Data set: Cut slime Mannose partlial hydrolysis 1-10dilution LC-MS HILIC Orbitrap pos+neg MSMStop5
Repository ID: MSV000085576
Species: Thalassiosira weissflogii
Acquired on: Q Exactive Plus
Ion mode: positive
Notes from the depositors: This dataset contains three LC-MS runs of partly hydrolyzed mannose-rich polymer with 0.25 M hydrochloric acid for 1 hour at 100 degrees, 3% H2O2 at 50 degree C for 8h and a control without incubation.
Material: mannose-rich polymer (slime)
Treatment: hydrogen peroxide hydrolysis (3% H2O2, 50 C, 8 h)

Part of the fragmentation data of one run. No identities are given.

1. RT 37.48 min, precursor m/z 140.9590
50-100%	116.972, 140.959
10-50%	74.097, 118.968, 121.040, 124.087
0-10%	57.935, 81.045, 95.060, 98.962, 114.956, 117.970, 123.056, 125.072, 139.050

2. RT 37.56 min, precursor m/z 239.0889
50-100%	239.089
10-50%	90.977, 222.908
0-10%	59.050, 89.060, 163.148, 191.880, 214.895

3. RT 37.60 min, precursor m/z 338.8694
50-100%	320.859
10-50%	321.859, 338.870
0-10%	62.983, 322.857

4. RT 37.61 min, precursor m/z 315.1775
50-100%	315.177
10-50%	308.907
0-10%	166.847, 170.851, 290.897, 313.234

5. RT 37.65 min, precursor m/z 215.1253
50-100%	215.125
10-50%	141.000
0-10%	53.039, 57.071, 71.086, 80.949, 88.076, 95.050, 111.044, 142.004, 155.070, 158.027, 173.081, 213.110, 213.145

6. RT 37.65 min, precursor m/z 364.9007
50-100%	300.885, 363.136
10-50%	66.973, 278.904, 301.885, 304.100, 362.851, 363.208
0-10%	90.977, 101.060, 302.882, 363.252

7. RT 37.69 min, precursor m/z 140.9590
50-100%	116.972, 140.959
10-50%	74.097, 81.045, 118.967, 121.040, 124.087
0-10%	57.936, 95.061, 117.970, 123.055, 139.050

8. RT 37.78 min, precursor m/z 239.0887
50-100%	222.908, 239.089
10-50%	89.060, 90.977, 214.895
0-10%	59.050, 95.086, 131.118, 133.086, 191.880, 237.146

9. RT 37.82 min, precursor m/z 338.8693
50-100%	320.859
10-50%	321.859, 338.870
0-10%	62.983, 278.903, 322.856

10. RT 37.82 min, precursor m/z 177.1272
50-100%	177.127
10-50%	59.050, 98.985
0-10%	58.066, 60.056, 66.930, 70.066, 88.022, 91.054, 119.049, 119.086, 121.065, 131.085, 149.023, 149.096, 159.117, 161.097, 175.119

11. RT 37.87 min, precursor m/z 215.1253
50-100%	215.125
10-50%	141.000
0-10%	53.039, 57.071, 80.948, 88.076, 95.050, 111.044, 142.004, 155.070, 158.027, 173.081, 213.110, 213.145

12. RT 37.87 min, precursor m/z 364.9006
50-100%	300.885, 363.136
10-50%	66.975, 278.903, 301.884, 304.101, 362.850, 363.206
0-10%	90.977, 240.917, 302.885, 307.274
